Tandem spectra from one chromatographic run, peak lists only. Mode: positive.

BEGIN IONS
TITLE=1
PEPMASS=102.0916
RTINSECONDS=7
58.0659 2
60.0450 100
60.0816 18
84.0795 1
102.0886 86
END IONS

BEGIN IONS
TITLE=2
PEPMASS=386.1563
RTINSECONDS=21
59.0613 34
162.0566 12
171.0418 13
216.0395 16
290.9244 12
327.0980 13
333.0981 15
348.0297 26
350.0287 36
351.1044 14
351.2239 18
368.1203 43
368.2182 19
369.1231 25
369.1846 15
369.2072 13
369.4009 14
386.1619 100
END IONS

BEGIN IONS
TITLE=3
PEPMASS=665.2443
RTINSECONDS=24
112.8957 13
114.8936 10
136.9383 21
218.9426 13
234.9154 20
292.8735 25
294.8734 17
308.8481 14
315.1284 9
316.9220 18
332.8931 18
468.7799 18
482.9193 9
529.2051 10
566.7496 23
605.2383 9
647.2335 11
665.2524 100
END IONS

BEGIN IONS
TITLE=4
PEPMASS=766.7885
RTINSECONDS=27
136.9402 6
234.9180 9
292.8758 58
308.8496 16
316.9252 15
332.8932 12
390.8555 7
472.8554 32
488.8314 30
496.8956 8
504.8043 5
512.8721 5
570.8330 46
586.8036 41
594.8866 6
668.8077 28
668.8431 5
766.7877 100
END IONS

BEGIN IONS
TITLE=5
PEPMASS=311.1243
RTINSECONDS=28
94.9298 3
112.8956 17
114.8932 53
136.9399 10
138.9366 4
209.1165 8
210.8734 3
212.8452 1
212.8692 17
212.9731 8
234.9166 3
236.9139 3
237.1135 6
255.1223 3
266.8456 2
293.2136 2
294.1825 2
311.1261 100
END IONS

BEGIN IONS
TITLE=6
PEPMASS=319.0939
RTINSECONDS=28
94.9295 4
112.8935 1
122.9247 2
136.9395 24
138.9382 35
160.9007 1
176.8734 1
176.9339 1
218.9421 9
220.9036 2
220.9423 19
221.0354 3
234.9182 4
236.9161 11
274.9105 6
319.0983 100
END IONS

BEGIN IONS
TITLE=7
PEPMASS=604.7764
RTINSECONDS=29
112.8953 7
114.8936 6
136.9387 7
176.8771 13
212.8741 9
234.9196 10
266.8398 8
292.8716 6
308.8504 13
310.8476 21
332.8891 7
425.1389 100
506.7763 8
506.8005 26
506.8724 6
544.7440 9
560.8647 6
604.7842 37
END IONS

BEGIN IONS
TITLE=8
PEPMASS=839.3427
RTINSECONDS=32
425.1350 54
451.7271 1
453.1658 100
839.3378 13
END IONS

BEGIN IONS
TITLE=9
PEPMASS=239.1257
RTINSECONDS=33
57.0393 2
59.0518 10
77.0404 10
91.0570 2
105.0334 44
117.0905 4
120.0904 2
121.1003 2
123.0428 3
123.0782 2
137.0961 1
138.9440 1
140.9371 2
163.0750 100
176.8740 2
221.1470 3
221.1993 3
239.1281 36
END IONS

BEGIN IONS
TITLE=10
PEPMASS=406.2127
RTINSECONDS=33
93.0699 2
105.0711 15
106.0738 8
107.0782 2
121.0649 14
122.0685 7
123.0708 3
147.0654 3
268.1255 5
269.1278 5
283.1059 2
302.0319 3
346.0200 21
371.1710 3
388.1844 3
389.1859 100
389.2651 3
406.2165 33
END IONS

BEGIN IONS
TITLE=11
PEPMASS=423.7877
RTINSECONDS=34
136.9370 63
223.1763 19
319.9232 46
326.1484 23
346.0233 24
347.0320 100
363.9143 37
379.9235 96
405.9480 43
END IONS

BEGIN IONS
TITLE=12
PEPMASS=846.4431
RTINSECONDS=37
119.0854 13
135.0800 4
281.1384 10
295.1177 3
397.2006 3
413.8951 1
415.2108 100
432.2376 55
846.4408 22
END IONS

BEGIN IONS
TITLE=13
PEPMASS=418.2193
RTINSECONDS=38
91.0558 1
119.0854 33
120.0891 32
121.0624 1
121.0912 10
122.0982 1
129.0590 1
134.0725 1
135.0787 4
136.0834 3
231.1009 2
298.1182 2
337.2851 1
383.2630 1
383.2891 1
401.2010 2
401.2241 1
418.2222 100
END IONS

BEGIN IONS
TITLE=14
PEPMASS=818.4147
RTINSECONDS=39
119.0853 8
135.0795 2
267.1204 1
281.1387 5
295.1190 1
387.1820 29
397.2033 1
404.2088 13
415.2127 100
432.2390 55
818.4144 38
END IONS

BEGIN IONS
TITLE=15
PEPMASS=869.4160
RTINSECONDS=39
453.1683 59
454.1721 79
455.1692 100
END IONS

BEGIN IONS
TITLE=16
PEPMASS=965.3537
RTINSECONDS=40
453.1679 100
491.1270 4
551.1438 28
867.3688 12
867.4202 1
905.3279 9
965.3530 29
END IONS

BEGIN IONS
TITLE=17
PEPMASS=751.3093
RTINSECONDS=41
337.1042 11
337.1808 1
437.1936 100
453.1665 11
751.3117 17
END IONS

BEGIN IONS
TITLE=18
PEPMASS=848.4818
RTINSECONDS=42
119.0855 14
120.0891 5
135.0798 3
136.0833 1
281.1386 5
282.1417 4
283.1436 2
295.1187 2
398.2034 2
415.2118 66
416.2155 100
417.2185 64
432.2380 38
433.2415 57
434.2447 38
END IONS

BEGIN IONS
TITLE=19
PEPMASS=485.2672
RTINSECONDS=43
71.0621 29
325.0813 1
425.1525 1
425.2342 1
432.3763 1
441.3286 1
450.3289 1
450.3573 2
453.1805 1
467.3405 1
468.3608 1
483.7341 1
485.2627 100
END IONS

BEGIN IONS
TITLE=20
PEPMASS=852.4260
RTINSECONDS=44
437.1937 100
438.1979 99
END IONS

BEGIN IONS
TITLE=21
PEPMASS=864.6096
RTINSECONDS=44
297.1356 19
415.2070 34
415.2262 12
416.2174 28
432.2334 16
433.2381 15
437.1923 13
438.1991 16
449.2361 17
450.1609 13
450.1915 13
450.2329 30
451.1608 18
451.2151 12
453.1666 100
454.1717 28
847.5471 11
864.6191 67
END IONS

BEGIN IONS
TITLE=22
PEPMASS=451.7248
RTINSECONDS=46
165.0366 34
175.0079 40
331.1308 36
377.0975 78
395.0940 66
395.1234 66
398.3212 100
410.1643 41
415.3047 41
433.3166 97
433.3413 21
END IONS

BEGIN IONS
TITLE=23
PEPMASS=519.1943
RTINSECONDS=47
119.0851 2
325.1113 1
415.2068 2
416.2184 6
436.9519 2
437.1938 100
451.1584 1
453.1669 1
459.1712 16
502.2867 3
519.1955 25
END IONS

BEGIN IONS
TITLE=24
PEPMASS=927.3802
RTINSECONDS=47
435.1610 2
437.1752 2
437.2025 2
453.1617 25
455.1593 2
457.1715 3
511.1231 3
511.1998 2
512.1402 5
512.2288 2
513.1267 21
513.1778 95
513.2382 3
513.2742 1
513.3698 1
867.3625 45
891.3391 3
927.3729 100
END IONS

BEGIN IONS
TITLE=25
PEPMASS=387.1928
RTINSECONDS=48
83.0494 3
105.0686 5
173.1318 1
175.0138 24
176.0156 2
201.1253 1
227.0484 2
231.0793 2
257.0543 2
258.0573 2
275.0695 7
313.1194 8
314.1247 27
327.0792 2
331.1300 71
369.1931 2
370.1843 44
387.1931 100
END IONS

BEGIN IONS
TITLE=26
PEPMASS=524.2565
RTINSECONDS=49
175.0154 1
331.1304 10
339.0409 1
377.0923 5
387.1927 8
395.1016 15
433.1544 6
451.1650 100
507.2305 8
524.2525 22
END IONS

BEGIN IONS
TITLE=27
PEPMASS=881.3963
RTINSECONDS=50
453.1692 20
467.1832 100
821.1569 1
881.3897 24
END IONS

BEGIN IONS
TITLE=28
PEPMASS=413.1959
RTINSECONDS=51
59.0619 4
105.0715 3
111.0480 3
115.0744 17
119.0839 5
133.0652 79
135.0768 3
151.0740 4
263.1261 21
279.1221 58
312.2068 4
349.2937 6
353.0177 3
377.2832 3
395.1768 4
395.1950 7
396.2998 4
413.1974 100
END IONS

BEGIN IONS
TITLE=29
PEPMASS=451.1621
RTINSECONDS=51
119.0876 1
120.0889 1
165.0309 2
175.0139 4
181.0257 1
275.0697 2
313.1230 1
321.0197 1
321.0346 1
331.1293 13
339.0389 1
377.0916 6
387.1908 5
395.1013 18
433.1554 6
433.3280 1
434.1812 2
451.1622 100
END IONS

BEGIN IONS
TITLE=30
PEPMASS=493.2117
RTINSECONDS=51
59.0626 4
88.1122 3
97.0738 3
147.0172 3
175.0172 3
321.0241 3
331.1228 22
339.0351 4
377.0826 4
377.1016 3
387.1960 15
395.1050 22
433.1551 12
449.7611 2
451.1634 71
457.3265 5
475.3744 3
493.2146 100
END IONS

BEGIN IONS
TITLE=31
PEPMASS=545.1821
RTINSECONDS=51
88.1131 2
425.1387 2
425.1577 3
489.1200 100
545.1821 94
END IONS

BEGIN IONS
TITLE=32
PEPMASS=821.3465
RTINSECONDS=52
407.1817 65
423.1521 2
437.1924 73
453.1642 100
479.2304 1
479.2503 1
END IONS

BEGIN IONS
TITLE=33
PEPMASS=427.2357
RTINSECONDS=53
59.0629 18
119.0847 4
133.0901 1
134.0894 1
175.1111 1
283.1687 2
284.1724 1
355.3080 1
367.1693 1
373.3043 3
383.1709 1
391.3186 2
409.3398 3
410.2970 1
410.3224 5
427.2347 100
END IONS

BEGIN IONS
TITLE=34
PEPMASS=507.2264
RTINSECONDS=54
111.0903 8
331.1293 14
333.2388 3
335.2617 4
339.2561 2
365.1451 4
377.0749 2
377.0995 6
387.1898 4
395.1057 22
423.1572 3
433.1516 7
433.1806 2
451.1659 100
471.3533 2
489.1406 2
489.3467 3
489.3560 2
END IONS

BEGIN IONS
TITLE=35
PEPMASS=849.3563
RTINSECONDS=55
119.0902 1
416.2221 1
417.2070 1
418.2113 2
433.2285 2
434.2544 1
435.1581 100
435.2427 2
437.1920 9
451.2050 1
453.1675 33
787.0417 1
789.1755 1
849.3666 24
END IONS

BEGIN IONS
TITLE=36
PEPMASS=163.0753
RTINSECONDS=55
51.0234 3
51.0314 3
77.0399 60
91.0558 2
103.0945 2
105.0329 100
135.1180 4
163.0746 95
END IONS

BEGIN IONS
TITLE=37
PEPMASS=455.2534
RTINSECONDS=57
59.0625 28
119.0862 2
120.0873 1
438.2383 6
453.7375 1
455.2538 100
END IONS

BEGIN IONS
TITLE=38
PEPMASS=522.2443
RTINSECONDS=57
88.1131 2
105.0706 6
119.0489 3
129.0567 1
260.9922 4
265.1086 4
337.0273 10
383.1589 1
385.1686 4
393.0884 35
437.1983 1
449.1491 100
466.1810 2
469.3475 1
505.2243 42
522.2456 36
END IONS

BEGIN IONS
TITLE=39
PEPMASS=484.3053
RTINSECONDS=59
88.1129 40
133.0870 2
177.1128 1
265.2178 1
291.2310 2
301.2478 2
327.2001 5
371.3345 2
385.3483 3
389.3414 8
395.3327 3
403.3570 25
413.3435 28
421.3663 2
431.3515 49
449.3633 34
467.3721 46
484.3063 100
END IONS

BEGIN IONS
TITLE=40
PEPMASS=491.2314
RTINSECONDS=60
59.0635 16
280.1292 1
368.9796 1
409.1729 2
414.1933 1
423.1583 1
431.3535 1
432.2217 2
437.3353 1
455.3496 2
456.2487 1
473.3612 2
473.3922 1
474.3828 1
491.2318 100
END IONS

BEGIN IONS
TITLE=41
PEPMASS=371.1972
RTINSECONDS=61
59.0624 100
119.0861 2
143.0832 1
145.0986 2
147.0680 2
157.0983 5
175.0132 3
185.1312 6
203.1388 2
221.1516 3
268.2654 12
275.2711 1
289.1487 1
315.1346 8
353.2072 2
353.2290 1
353.3105 4
371.1960 96
END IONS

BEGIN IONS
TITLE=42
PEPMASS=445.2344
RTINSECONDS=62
59.0623 18
119.0835 2
265.1472 2
325.1822 1
364.3186 1
382.0068 1
385.2001 1
387.1266 1
392.3070 1
409.3010 1
410.1709 1
410.2195 1
410.3322 3
427.2914 2
428.2122 11
428.3621 1
428.3800 1
445.2341 100
END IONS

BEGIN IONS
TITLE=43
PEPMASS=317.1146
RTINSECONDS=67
67.0570 1
81.0716 1
95.0870 1
97.1025 1
151.1049 1
156.1484 1
161.1311 1
176.1518 1
236.2515 1
246.2319 2
254.2572 2
256.9639 4
263.2436 1
264.2399 5
281.2450 1
282.2496 24
300.2592 12
317.1153 100
END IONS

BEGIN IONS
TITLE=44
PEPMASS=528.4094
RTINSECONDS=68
88.1143 4
89.0614 3
133.0867 6
185.1930 3
221.1420 1
229.2137 3
273.2479 1
371.2296 10
387.2801 3
423.3435 1
447.3821 2
475.3781 3
475.3947 2
493.3875 13
511.3854 31
511.4469 1
526.7307 3
528.4105 100
END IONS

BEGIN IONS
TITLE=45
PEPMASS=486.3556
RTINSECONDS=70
71.0638 3
88.1123 32
335.1838 2
391.3347 2
391.3543 7
397.3382 3
399.2368 7
405.3753 8
405.9489 5
415.3530 25
433.3608 21
451.2798 2
451.3615 9
451.3822 10
469.3547 8
469.3832 15
469.4135 3
486.3579 100
END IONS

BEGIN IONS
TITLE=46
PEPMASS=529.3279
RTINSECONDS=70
59.0627 9
88.1140 1
89.0613 2
115.0868 2
133.0855 1
266.1693 1
372.2256 2
430.3600 4
456.3039 3
469.2660 3
471.1707 1
473.1307 3
494.3829 3
494.4005 5
512.2570 2
512.3804 5
512.4039 12
529.3262 100
END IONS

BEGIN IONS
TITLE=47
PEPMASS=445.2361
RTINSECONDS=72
59.0623 14
133.0617 1
133.0962 1
184.0716 1
195.1523 1
273.1454 1
273.1559 1
316.1715 1
363.1849 1
385.1867 1
396.1935 1
427.2599 1
427.3080 2
428.2217 3
428.3094 4
445.2382 100
END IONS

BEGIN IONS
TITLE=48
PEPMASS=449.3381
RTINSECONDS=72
59.0622 6
117.0133 8
147.0222 7
243.0165 18
271.1984 3
361.1010 7
362.2495 5
389.3329 3
393.0915 4
403.3517 6
413.3355 4
414.2949 3
417.1504 7
417.1690 9
431.3307 3
431.3604 4
432.1928 8
449.3431 100
END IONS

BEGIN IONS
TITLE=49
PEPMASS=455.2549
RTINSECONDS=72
59.0624 41
119.0872 5
133.0638 1
228.2368 2
228.2505 1
377.3578 1
391.3566 1
395.3523 2
397.1971 2
397.2126 1
401.3441 3
414.2611 1
419.3464 1
419.3645 1
420.3446 2
437.3445 2
438.2408 2
455.2509 100
END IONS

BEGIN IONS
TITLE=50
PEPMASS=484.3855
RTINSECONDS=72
88.1113 15
133.0825 4
177.1161 7
271.1938 4
273.2482 4
281.2362 5
327.1992 3
389.3350 5
389.3541 4
395.3237 3
403.3572 32
407.3547 6
413.3427 23
421.3737 21
431.3546 35
449.3595 39
467.3683 100
484.3919 96
END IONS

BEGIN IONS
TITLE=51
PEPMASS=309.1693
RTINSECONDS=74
69.0329 6
89.0603 5
105.0733 6
131.0866 7
133.0644 100
151.0975 8
152.1003 7
159.0819 8
159.1127 9
159.1240 5
172.0894 7
187.1088 7
201.0936 6
231.1039 60
249.1101 36
277.2130 7
281.2234 5
292.2573 35
END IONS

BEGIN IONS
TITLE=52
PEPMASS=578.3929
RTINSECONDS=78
104.1067 2
184.0733 10
451.1618 3
502.3277 5
520.3410 100
561.2744 3
578.3958 17
END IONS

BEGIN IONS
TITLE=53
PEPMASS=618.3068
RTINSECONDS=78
104.1083 3
162.9501 1
282.0548 1
319.1838 1
319.2009 2
439.1976 1
455.1885 2
499.2208 2
502.2613 6
542.3210 2
558.2921 12
559.1652 2
559.1843 1
559.2440 1
582.2792 1
603.1790 1
616.2928 1
618.3077 100
END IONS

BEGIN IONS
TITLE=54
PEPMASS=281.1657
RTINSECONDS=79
57.0726 1
84.0791 1
93.0331 1
121.0285 4
122.0328 5
123.0321 1
133.0618 3
137.0997 2
149.0227 46
150.0259 74
151.0273 100
205.0844 5
206.0877 8
207.0914 16
245.2335 2
253.2587 1
263.2378 3
281.1638 32
END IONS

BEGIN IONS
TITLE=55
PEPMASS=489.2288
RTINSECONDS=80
59.0620 23
105.0703 3
119.0515 1
119.0838 2
120.0898 2
134.0654 1
249.1146 1
250.1083 1
369.1714 2
392.3486 3
416.2153 5
431.1761 3
454.3159 1
472.2818 13
473.2146 1
487.6662 1
487.6914 1
489.2259 100
END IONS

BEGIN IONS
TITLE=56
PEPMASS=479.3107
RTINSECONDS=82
88.1134 3
135.1191 4
216.0683 2
263.2404 5
307.2767 6
337.2718 12
338.2761 100
418.2329 2
419.1777 4
419.1945 2
419.2466 2
438.1840 3
461.1804 2
461.2604 3
461.2873 28
461.3335 2
461.3698 2
462.3435 2
END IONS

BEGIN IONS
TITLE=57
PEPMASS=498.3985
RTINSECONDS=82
89.0611 4
133.0874 7
177.1105 5
184.0724 24
185.0750 14
186.0786 11
195.1220 2
239.1496 2
295.2237 2
309.1978 1
327.2029 30
372.9715 1
435.3711 2
457.2711 1
463.3780 2
480.3501 3
481.3723 23
498.3995 100
END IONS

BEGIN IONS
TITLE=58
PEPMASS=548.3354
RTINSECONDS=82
59.0616 3
86.0961 1
119.0815 1
124.9989 1
184.0709 43
269.2141 1
292.2401 1
475.1286 2
487.2074 1
487.2247 1
505.2189 1
505.2411 5
530.3287 1
531.1664 1
531.1956 4
531.2554 2
531.3817 3
548.3331 100
END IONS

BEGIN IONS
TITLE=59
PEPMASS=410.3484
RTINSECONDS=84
89.0590 11
133.0869 20
175.1522 6
239.1446 55
243.2287 9
267.1609 6
268.1673 11
273.2399 6
295.2384 5
315.2575 7
315.2841 12
333.2765 19
347.2933 14
350.1666 13
357.2779 21
375.2920 37
393.3189 100
410.3460 95
END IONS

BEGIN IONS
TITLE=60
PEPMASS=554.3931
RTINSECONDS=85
124.9996 1
184.0719 35
267.1611 1
279.1578 1
413.2698 6
474.3330 2
478.3253 5
483.3887 2
494.3675 3
494.7724 2
496.3409 100
501.3932 3
519.3845 1
519.4066 3
519.4250 2
537.4138 8
END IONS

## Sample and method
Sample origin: Homo sapiens
Study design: Plasma from bariatric weight loss clinic patients with different glycemic status (normoglycemic, pre-diabetic, diabetic) and with or without neuropathy was profiled by untargeted metabolomics. The design allows comparing glycemic groups and neuropathy status.
This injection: clinical group: diabetic; method: reversed-phase LC-MS positive mode QTOF; neuropathy: present; material: plasma
Dataset: Metabolomics Workbench ST000743 - GNPS - Metabolomics of bariatric weight loss
Keywords: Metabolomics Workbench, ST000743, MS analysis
